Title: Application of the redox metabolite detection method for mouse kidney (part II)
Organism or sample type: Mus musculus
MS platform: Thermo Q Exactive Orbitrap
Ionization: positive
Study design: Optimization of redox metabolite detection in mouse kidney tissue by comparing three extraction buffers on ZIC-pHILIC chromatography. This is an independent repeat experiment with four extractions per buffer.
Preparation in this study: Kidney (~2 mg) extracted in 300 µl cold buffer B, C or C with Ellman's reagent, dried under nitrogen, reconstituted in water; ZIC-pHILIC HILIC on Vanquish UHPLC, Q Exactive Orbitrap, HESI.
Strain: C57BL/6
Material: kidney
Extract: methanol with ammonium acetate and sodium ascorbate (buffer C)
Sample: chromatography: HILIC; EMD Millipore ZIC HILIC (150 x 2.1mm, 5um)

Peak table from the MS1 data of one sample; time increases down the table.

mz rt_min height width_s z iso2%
310.059 6.69 9.5e4 25 - -
185.092 6.69 9.0e4 31 - -
196.980 6.69 6.1e4 31 - -
174.998 6.71 6.3e5 21 - -
229.155 6.71 3.7e5 22 1 -
319.186 6.71 1.5e5 13 - -
269.113 6.71 1.4e5 36 - -
466.982 6.71 8.7e4 21 - -
144.987 6.71 7.3e4 25 - -
554.982 6.71 7.2e4 16 - -
451.007 6.74 4.1e5 21 1 -
267.058 6.74 2.3e5 19 - -
340.972 6.74 1.3e5 21 - -
264.053 6.74 1.2e5 13 - -
240.142 6.74 1.0e5 91 - -
367.144 6.74 9.0e4 16 - -
665.017 6.74 8.5e4 18 - -
115.964 6.74 7.8e4 54 - -
352.124 6.74 7.1e4 13 - -
236.149 6.74 5.8e4 27 - -
119.086 6.76 4.9e5 15 - -
146.027 6.76 4.1e5 39 - -
339.264 6.76 2.5e5 149 - -
187.108 6.76 2.3e5 24 - -
404.153 6.76 1.8e5 13 - -
205.064 6.76 1.5e5 25 - -
245.077 6.76 1.4e5 18 - -
213.084 6.76 1.0e5 22 - -
246.095 6.76 9.3e4 33 - -
294.181 6.76 8.7e4 18 - -
425.214 6.76 7.8e4 12 - -
382.171 6.76 6.9e4 12 - -
264.180 6.76 6.7e4 12 - -
306.118 6.76 6.5e4 15 - -
238.111 6.76 5.8e4 18 - -
203.048 6.76 5.3e4 18 - -
182.048 6.79 2.0e5 15 - -
185.165 6.79 1.7e5 36 - -
274.128 6.79 1.6e5 15 - -
389.032 6.79 1.1e5 15 - -
